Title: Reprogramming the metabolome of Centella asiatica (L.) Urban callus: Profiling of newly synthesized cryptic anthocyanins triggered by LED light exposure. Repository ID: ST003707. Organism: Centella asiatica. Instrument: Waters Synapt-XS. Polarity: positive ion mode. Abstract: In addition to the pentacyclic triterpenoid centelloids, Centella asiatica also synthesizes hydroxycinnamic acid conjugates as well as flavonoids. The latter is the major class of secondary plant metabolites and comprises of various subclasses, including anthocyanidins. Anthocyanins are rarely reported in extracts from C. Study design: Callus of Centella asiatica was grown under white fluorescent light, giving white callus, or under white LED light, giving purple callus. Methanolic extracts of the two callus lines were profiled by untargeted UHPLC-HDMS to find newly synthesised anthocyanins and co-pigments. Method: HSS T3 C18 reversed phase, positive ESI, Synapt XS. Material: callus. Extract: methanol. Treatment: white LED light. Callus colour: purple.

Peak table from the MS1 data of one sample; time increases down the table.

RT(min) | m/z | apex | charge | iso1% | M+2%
15.54 | 454.354 | 3.2e2 | - | - | -
15.54 | 297.269 | 1.9e2 | - | - | -
15.55 | 230.161 | 4.2e2 | - | - | -
15.55 | 410.326 | 2.0e2 | - | - | -
15.55 | 167.110 | 1.9e2 | - | - | -
15.56 | 281.269 | 1.9e2 | - | - | -
15.57 | 463.341 | 1.8e2 | - | - | -
15.57 | 283.286 | 2.6e2 | - | - | -
15.59 | 678.532 | 2.0e2 | - | - | -
15.59 | 179.079 | 2.4e2 | - | - | -
15.59 | 639.476 | 2.3e2 | 1 | 39 | -
15.59 | 704.598 | 2.0e2 | - | - | -
15.59 | 634.526 | 2.0e2 | - | - | -
15.59 | 634.515 | 2.9e2 | - | - | -
15.59 | 261.155 | 1.8e2 | - | - | -
15.60 | 280.122 | 3.3e2 | - | - | -
15.60 | 634.501 | 2.8e2 | - | - | -
15.60 | 710.534 | 2.4e2 | - | - | -
15.60 | 639.467 | 2.3e2 | 1 | 39 | -
15.60 | 710.560 | 2.2e2 | - | - | -
15.60 | 158.169 | 2.2e2 | - | - | -
15.60 | 595.425 | 3.1e2 | - | - | -
15.60 | 370.328 | 2.2e2 | - | - | -
15.61 | 590.477 | 4.2e2 | 1 | 36 | -
15.61 | 414.358 | 2.9e2 | - | - | -
15.61 | 731.518 | 2.4e2 | 1 | 50 | -
15.61 | 595.436 | 2.4e2 | - | - | -
15.61 | 297.265 | 2.0e2 | - | - | -
15.61 | 458.388 | 3.6e2 | 1 | 33 | -
15.61 | 199.197 | 3.2e2 | - | - | -
15.61 | 704.587 | 2.5e2 | - | - | -
15.61 | 687.567 | 1.9e2 | - | - | -
15.61 | 551.400 | 4.7e2 | 1 | 37 | -
15.61 | 546.446 | 3.8e2 | 1 | 45 | -
15.62 | 590.467 | 3.5e2 | 1 | 34 | -
15.62 | 939.702 | 2.5e2 | - | - | -
15.63 | 551.406 | 4.7e2 | 1 | 37 | -
15.63 | 502.421 | 4.1e2 | 1 | 37 | -
15.63 | 158.108 | 2.2e2 | - | - | -
15.63 | 508.377 | 2.3e2 | - | - | -
